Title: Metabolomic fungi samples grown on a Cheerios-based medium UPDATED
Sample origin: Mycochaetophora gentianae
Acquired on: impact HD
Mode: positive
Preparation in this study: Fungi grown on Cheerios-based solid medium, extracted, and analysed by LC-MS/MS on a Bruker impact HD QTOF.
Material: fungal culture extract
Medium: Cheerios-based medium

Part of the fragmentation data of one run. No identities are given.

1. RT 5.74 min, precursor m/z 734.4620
• 592.363 — 100
• 665.393 — 51
• 734.461 — 51
• 635.416 — 49
• 593.367 — 49
• 666.396 — 49
• 636.426 — 23
• 667.404 — 20
• 425.148 — 19
• 395.169 — 17
• 352.118 — 16
• 369.189 — 14
• 580.372 — 14
• 426.152 — 13
• 367.176 — 13
• 165.053 — 12
• 388.246 — 10
• 637.421 — 8
• 204.064 — 8
• 646.372 — 8
• 628.360 — 8
• 377.269 — 8
• 620.393 — 7
• 383.184 — 7
• 616.368 — 7
• 581.364 — 7
• 308.090 — 7
• 383.215 — 7

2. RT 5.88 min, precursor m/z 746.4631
• 642.378 — 100
• 384.144 — 65
• 660.389 — 52
• 643.384 — 46
• 630.380 — 33
• 308.091 — 23
• 162.055 — 19
• 661.393 — 18
• 367.119 — 18
• 631.385 — 16
• 385.149 — 16
• 366.133 — 15
• 624.371 — 15
• 205.049 — 14
• 728.450 — 14
• 420.290 — 14
• 378.132 — 12
• 462.193 — 12
• 321.111 — 12
• 276.267 — 11
• 349.110 — 10
• 644.383 — 10
• 438.303 — 10
• 187.040 — 9
• 568.340 — 9
• 408.292 — 9
• 355.283 — 9
• 460.175 — 8

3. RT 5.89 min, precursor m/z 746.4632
• 642.380 — 100
• 384.143 — 83
• 660.392 — 37
• 643.381 — 37
• 355.283 — 34
• 630.380 — 32
• 646.376 — 32
• 353.157 — 30
• 355.174 — 22
• 205.047 — 22
• 631.383 — 22
• 162.054 — 22
• 308.091 — 21
• 209.076 — 20
• 123.041 — 20
• 351.145 — 18
• 353.195 — 17
• 367.118 — 16
• 357.154 — 16
• 385.146 — 16
• 349.108 — 15
• 366.132 — 15
• 383.217 — 15
• 356.286 — 15
• 462.193 — 14
• 382.128 — 14
• 351.176 — 14
• 661.395 — 14

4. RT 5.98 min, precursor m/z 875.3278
• 515.097 — 100
• 516.101 — 31
• 455.076 — 19
• 473.087 — 10
• 517.104 — 6
• 456.080 — 5
• 361.238 — 5

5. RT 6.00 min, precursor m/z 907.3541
• 515.097 — 100
• 516.101 — 28
• 455.076 — 20
• 473.088 — 11
• 517.103 — 6
• 361.237 — 5
• 456.079 — 5

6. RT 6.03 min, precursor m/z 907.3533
• 515.098 — 100
• 410.161 — 34
• 337.272 — 28
• 516.102 — 26
• 455.079 — 25
• 343.228 — 20
• 473.087 — 15
• 137.056 — 15
• 123.041 — 15
• 209.076 — 14
• 478.222 — 14
• 181.083 — 14
• 197.079 — 11
• 267.118 — 10
• 361.236 — 10
• 255.121 — 10
• 211.092 — 9
• 223.094 — 9
• 237.115 — 9
• 253.106 — 9
• 473.233 — 9
• 325.164 — 8
• 517.101 — 8
• 634.394 — 7
• 508.137 — 7
• 251.123 — 7
• 471.225 — 7
• 547.392 — 7

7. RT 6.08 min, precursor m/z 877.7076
• 439.357 — 100
• 440.361 — 31
• 297.222 — 14
• 515.099 — 12
• 111.080 — 9
• 516.103 — 5
• 441.361 — 5

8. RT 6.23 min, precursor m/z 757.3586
• 165.054 — 100
• 166.058 — 11
• 593.311 — 10
• 594.314 — 5

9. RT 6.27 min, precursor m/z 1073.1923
• 521.088 — 100
• 604.382 — 65
• 605.387 — 27
• 522.091 — 26
• 523.089 — 10
• 123.042 — 8
• 489.231 — 7
• 495.253 — 7
• 493.275 — 7
• 493.230 — 7
• 671.430 — 6
• 606.393 — 6
• 621.360 — 6
• 497.240 — 6
• 237.110 — 5
• 491.241 — 5
• 369.244 — 5
• 490.241 — 4
• 491.338 — 4
• 255.123 — 4
• 293.133 — 4

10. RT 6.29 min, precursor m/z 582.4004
• 232.133 — 100
• 230.117 — 82
• 276.123 — 77
• 322.129 — 51
• 304.118 — 37
• 294.134 — 26
• 204.138 — 22
• 248.128 — 22
• 302.101 — 18
• 169.048 — 18
• 277.126 — 18
• 258.112 — 15
• 233.135 — 14
• 231.120 — 11
• 202.122 — 11
• 136.075 — 10
• 260.131 — 9
• 278.138 — 9
• 203.108 — 9
• 179.032 — 9
• 323.133 — 8
• 378.190 — 8
• 305.122 — 8
• 220.132 — 7
• 190.122 — 6
• 295.138 — 6
• 332.185 — 5
• 266.140 — 5

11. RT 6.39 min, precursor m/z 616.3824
• 616.382 — 100
• 562.335 — 19
• 560.316 — 12
• 563.340 — 8
• 123.040 — 8
• 295.097 — 8
• 369.176 — 7
• 329.159 — 7
• 336.143 — 7
• 209.079 — 7
• 290.140 — 6
• 181.083 — 6
• 197.078 — 5
• 246.151 — 5
• 313.162 — 5
• 255.117 — 5
• 557.399 — 5
• 237.109 — 4
• 179.066 — 4
• 195.099 — 4
• 267.102 — 4
• 137.056 — 4
• 279.150 — 4
• 311.147 — 4
• 253.103 — 3
• 341.157 — 3
• 183.062 — 3
• 121.062 — 3

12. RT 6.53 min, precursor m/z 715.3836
• 295.133 — 100
• 487.248 — 70
• 267.136 — 68
• 363.124 — 61
• 253.122 — 59
• 255.121 — 49
• 123.039 — 45
• 505.254 — 45
• 237.116 — 42
• 269.152 — 42
• 329.155 — 38
• 137.057 — 35
• 337.145 — 33
• 523.272 — 30
• 319.132 — 29
• 251.136 — 28
• 163.039 — 26
• 195.099 — 25
• 193.082 — 25
• 345.111 — 24
• 209.080 — 24
• 469.234 — 24
• 181.083 — 23
• 506.259 — 23
• 387.198 — 23
• 189.053 — 23
• 369.191 — 23
• 254.126 — 22

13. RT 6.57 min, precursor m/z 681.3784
• 415.191 — 100
• 625.317 — 87
• 417.204 — 42
• 331.096 — 38
• 626.320 — 37
• 389.211 — 37
• 307.133 — 30
• 416.194 — 27
• 391.226 — 26
• 607.306 — 26
• 333.113 — 25
• 418.210 — 14
• 293.116 — 13
• 377.211 — 13
• 608.311 — 11
• 403.190 — 11
• 627.324 — 10
• 305.118 — 10
• 390.216 — 9
• 332.098 — 8
• 289.122 — 8
• 333.145 — 8
• 319.095 — 7
• 511.215 — 7
• 392.231 — 6
• 595.307 — 6
• 308.136 — 6
• 347.164 — 6

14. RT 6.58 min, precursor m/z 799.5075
• 799.508 — 100
• 407.240 — 38
• 488.298 — 30
• 663.409 — 10
• 408.245 — 9
• 489.301 — 8
• 279.158 — 7
• 664.413 — 5
• 122.097 — 5
• 123.041 — 5
• 151.071 — 4
• 219.123 — 3
• 137.058 — 3
• 385.182 — 3
• 360.218 — 2
• 251.123 — 2
• 255.120 — 2
• 123.079 — 2
• 181.084 — 2
• 195.102 — 2
• 441.218 — 2
• 223.097 — 2

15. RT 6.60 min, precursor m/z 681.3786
• 415.190 — 100
• 625.317 — 67
• 417.206 — 52
• 389.211 — 41
• 331.096 — 40
• 333.111 — 34
• 307.132 — 31
• 416.194 — 31
• 391.227 — 30
• 626.321 — 28
• 607.307 — 22
• 293.118 — 19
• 403.189 — 16
• 377.211 — 16
• 418.208 — 13
• 305.117 — 13
• 319.095 — 12
• 333.146 — 12
• 390.214 — 11
• 608.310 — 11
• 347.165 — 11
• 595.304 — 9
• 392.230 — 9
• 332.100 — 9
• 334.114 — 8
• 289.123 — 7
• 275.105 — 7
• 627.323 — 7

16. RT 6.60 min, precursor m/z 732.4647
• 732.466 — 100
• 730.451 — 9
• 676.405 — 5
• 646.374 — 2
• 677.407 — 2
• 647.379 — 1
• 602.333 — 1
• 670.426 — 1

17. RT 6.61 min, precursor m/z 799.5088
• 799.508 — 100
• 407.240 — 46
• 488.299 — 32
• 197.078 — 15
• 123.041 — 13
• 578.353 — 12
• 503.280 — 11
• 408.241 — 10
• 223.092 — 10
• 137.057 — 9
• 385.183 — 9
• 193.083 — 9
• 123.081 — 9
• 163.072 — 8
• 209.079 — 8
• 211.093 — 8
• 663.405 — 8
• 235.128 — 7
• 429.202 — 7
• 341.158 — 7
• 439.233 — 7
• 577.348 — 7
• 295.152 — 7
• 151.071 — 7
• 255.118 — 7
• 443.223 — 6
• 437.211 — 6
• 195.100 — 6

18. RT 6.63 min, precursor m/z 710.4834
• 330.133 — 100
• 376.138 — 83
• 284.127 — 81
• 302.138 — 67
• 348.143 — 60
• 386.196 — 60
• 286.143 — 49
• 374.123 — 30
• 404.207 — 26
• 394.150 — 25
• 358.128 — 24
• 312.122 — 24
• 358.200 — 23
• 314.138 — 22
• 377.144 — 20
• 304.154 — 19
• 332.148 — 19
• 256.132 — 19
• 331.137 — 17
• 450.213 — 16
• 430.184 — 15
• 285.131 — 14
• 303.141 — 13
• 260.128 — 12
• 460.267 — 12
• 179.033 — 11
• 506.278 — 11
• 387.199 — 11

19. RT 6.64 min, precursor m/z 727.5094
• 674.385 — 100
• 676.400 — 48
• 123.041 — 36
• 675.391 — 35
• 279.155 — 35
• 137.058 — 30
• 386.198 — 30
• 284.129 — 29
• 376.141 — 27
• 223.091 — 26
• 237.109 — 24
• 374.125 — 24
• 387.199 — 22
• 348.143 — 22
• 330.132 — 21
• 197.078 — 21
• 369.186 — 19
• 618.322 — 18
• 460.270 — 18
• 358.196 — 17
• 430.184 — 16
• 253.105 — 15
• 365.194 — 15
• 660.392 — 15
• 600.313 — 14
• 195.099 — 14
• 181.085 — 13
• 329.155 — 13

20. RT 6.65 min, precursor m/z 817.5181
• 817.519 — 100
• 195.098 — 7
• 123.040 — 7
• 761.454 — 5
• 137.057 — 4
• 814.517 — 4
• 459.220 — 4
• 762.455 — 4
• 255.118 — 4
• 253.104 — 3
• 443.229 — 3
• 267.122 — 3
• 387.202 — 3
• 455.227 — 3
• 181.081 — 3
• 223.091 — 3
• 457.208 — 3
• 329.158 — 3
• 415.192 — 3
• 209.078 — 3
• 269.136 — 3
• 757.496 — 3
• 123.078 — 2
• 179.063 — 2
• 386.186 — 2
• 211.095 — 2
• 407.241 — 2
• 251.123 — 2

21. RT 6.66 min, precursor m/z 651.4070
• 651.407 — 100
• 649.391 — 38
• 595.346 — 8
• 593.328 — 4
• 279.156 — 3
• 223.096 — 3
• 594.333 — 2
• 596.349 — 2
• 205.084 — 2
• 648.442 — 2
• 329.158 — 2

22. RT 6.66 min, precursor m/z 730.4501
• 730.450 — 100
• 123.040 — 7
• 255.119 — 7
• 195.098 — 6
• 676.399 — 5
• 674.387 — 5
• 279.156 — 5
• 369.187 — 5
• 181.082 — 4
• 137.057 — 4
• 385.182 — 4
• 727.488 — 4
• 197.076 — 4
• 329.157 — 3
• 184.071 — 3
• 223.094 — 3
• 728.494 — 3
• 209.078 — 3
• 237.106 — 3
• 427.229 — 3
• 123.081 — 2
• 235.130 — 2
• 311.149 — 2
• 253.142 — 2
• 477.319 — 2
• 677.400 — 2
• 369.150 — 2
• 387.197 — 2

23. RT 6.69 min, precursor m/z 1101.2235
• 535.102 — 100
• 536.106 — 31
• 504.084 — 18
• 537.108 — 7
• 505.087 — 6

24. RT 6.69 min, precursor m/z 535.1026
• 504.084 — 100
• 505.087 — 33
• 535.103 — 12
• 506.089 — 6

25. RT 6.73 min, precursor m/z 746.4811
• 746.481 — 100
• 744.467 — 62
• 690.420 — 5
• 688.405 — 5

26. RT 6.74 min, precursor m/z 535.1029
• 504.085 — 100
• 505.090 — 32
• 535.101 — 12
• 532.393 — 9
• 506.092 — 6
• 123.040 — 6
• 193.085 — 5
• 533.389 — 4

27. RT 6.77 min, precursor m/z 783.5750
• 393.298 — 100
• 413.266 — 58
• 394.301 — 24
• 414.270 — 15
• 301.141 — 6

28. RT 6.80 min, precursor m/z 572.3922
• 572.393 — 100
• 248.127 — 22
• 460.268 — 20
• 512.373 — 19
• 400.244 — 17
• 266.139 — 17
• 202.122 — 9
• 461.271 — 6
• 123.042 — 6
• 220.132 — 5
• 513.374 — 5
• 255.119 — 5
• 181.083 — 5
• 288.119 — 4
• 401.252 — 4
• 329.155 — 4
• 237.110 — 4
• 230.117 — 4
• 317.172 — 4
• 197.077 — 3
• 175.114 — 3
• 137.057 — 3
• 267.142 — 3
• 253.106 — 3
• 313.165 — 3
• 249.135 — 2
• 311.142 — 2
• 209.080 — 2

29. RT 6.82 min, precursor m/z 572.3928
• 123.041 — 100
• 572.390 — 59
• 329.157 — 58
• 255.120 — 52
• 181.083 — 49
• 137.058 — 47
• 197.078 — 41
• 295.150 — 40
• 209.080 — 36
• 313.159 — 34
• 223.094 — 34
• 237.112 — 34
• 193.085 — 33
• 267.120 — 30
• 253.103 — 29
• 251.126 — 29
• 253.141 — 29
• 195.098 — 28
• 297.132 — 27
• 235.133 — 26
• 325.161 — 26
• 109.100 — 24
• 311.146 — 24
• 183.067 — 24
• 248.128 — 22
• 97.064 — 21
• 369.191 — 21
• 139.073 — 21

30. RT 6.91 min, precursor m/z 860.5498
• 860.550 — 100
• 858.535 — 7
• 804.485 — 2
• 805.492 — 1
